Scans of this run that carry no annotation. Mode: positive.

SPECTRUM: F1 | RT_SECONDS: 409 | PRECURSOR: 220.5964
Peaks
m=56.965 i=54
m=57.071 i=100
m=90.977 i=31
m=121.005 i=8
m=129.023 i=5
m=130.010 i=10
m=131.038 i=7
m=139.015 i=2
m=144.021 i=5
m=147.032 i=3
m=149.048 i=12
m=153.026 i=8
m=174.985 i=5
m=179.002 i=10
m=181.017 i=3
m=197.012 i=28
m=198.000 i=3
m=215.022 i=8

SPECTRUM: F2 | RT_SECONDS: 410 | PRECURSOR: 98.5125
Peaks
m=56.966 i=100
m=57.045 i=3
m=70.066 i=3

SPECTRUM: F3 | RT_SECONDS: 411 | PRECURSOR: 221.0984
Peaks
m=56.965 i=65
m=57.071 i=100
m=58.074 i=5
m=90.977 i=51
m=121.004 i=6
m=129.022 i=5
m=130.010 i=10
m=131.038 i=13
m=144.021 i=7
m=147.033 i=6
m=149.049 i=20
m=153.025 i=6
m=172.064 i=3
m=174.985 i=12
m=179.001 i=8
m=197.012 i=25
m=198.001 i=5
m=215.023 i=7

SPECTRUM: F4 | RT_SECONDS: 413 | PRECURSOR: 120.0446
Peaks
m=102.092 i=100
m=103.054 i=7
m=120.044 i=6

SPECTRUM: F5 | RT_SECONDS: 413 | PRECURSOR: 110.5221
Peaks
m=56.965 i=10
m=60.045 i=5
m=69.045 i=5
m=72.938 i=8
m=77.999 i=14
m=79.018 i=3
m=87.004 i=100
m=88.005 i=23
m=88.023 i=8
m=90.948 i=4
m=93.045 i=3
m=96.010 i=15
m=97.010 i=14
m=97.028 i=3
m=99.014 i=8

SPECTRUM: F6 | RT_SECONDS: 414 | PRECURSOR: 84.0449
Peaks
m=56.050 i=20
m=84.045 i=100

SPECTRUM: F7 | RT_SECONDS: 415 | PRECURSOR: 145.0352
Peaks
m=62.930 i=25
m=78.998 i=6
m=84.960 i=4
m=97.008 i=14
m=103.956 i=8
m=104.009 i=2
m=121.966 i=55
m=122.019 i=100
m=145.035 i=25

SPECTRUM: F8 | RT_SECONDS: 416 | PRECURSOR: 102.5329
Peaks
m=56.965 i=100
m=70.013 i=9
m=79.018 i=38
m=88.024 i=21

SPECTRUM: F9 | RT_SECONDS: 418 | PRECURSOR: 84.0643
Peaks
m=56.050 i=100

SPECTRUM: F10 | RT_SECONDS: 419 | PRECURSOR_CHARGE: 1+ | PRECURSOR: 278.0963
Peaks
m=55.935 i=1
m=56.965 i=18
m=71.952 i=2
m=72.960 i=1
m=213.923 i=1
m=214.082 i=1
m=237.115 i=3
m=255.126 i=38
m=273.137 i=18
m=278.096 i=100

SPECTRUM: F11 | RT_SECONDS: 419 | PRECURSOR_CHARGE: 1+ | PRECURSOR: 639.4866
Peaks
m=56.965 i=18
m=321.209 i=59
m=339.220 i=100
m=357.230 i=42
m=362.236 i=24
m=375.240 i=8
m=380.246 i=17
m=639.490 i=30

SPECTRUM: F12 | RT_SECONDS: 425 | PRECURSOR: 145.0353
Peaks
m=62.930 i=34
m=78.998 i=5
m=84.960 i=3
m=97.008 i=12
m=103.956 i=10
m=121.966 i=86
m=122.019 i=100
m=145.035 i=27

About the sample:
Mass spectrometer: Q Exactive Plus
Preparation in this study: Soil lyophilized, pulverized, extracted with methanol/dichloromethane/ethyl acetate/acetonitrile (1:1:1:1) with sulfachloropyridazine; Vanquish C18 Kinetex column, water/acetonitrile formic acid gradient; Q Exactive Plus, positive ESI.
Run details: setting: city: Oklahoma City; method: C18 reverse phase, positive mode, Q Exactive Plus; material: backyard soil; extract: methanol/dichloromethane/ethyl acetate/acetonitrile 1:1:1:1; state: OK
Project: Universtiy of Oklahoma USA soils 2019
Tags: soil, citizen science
Repository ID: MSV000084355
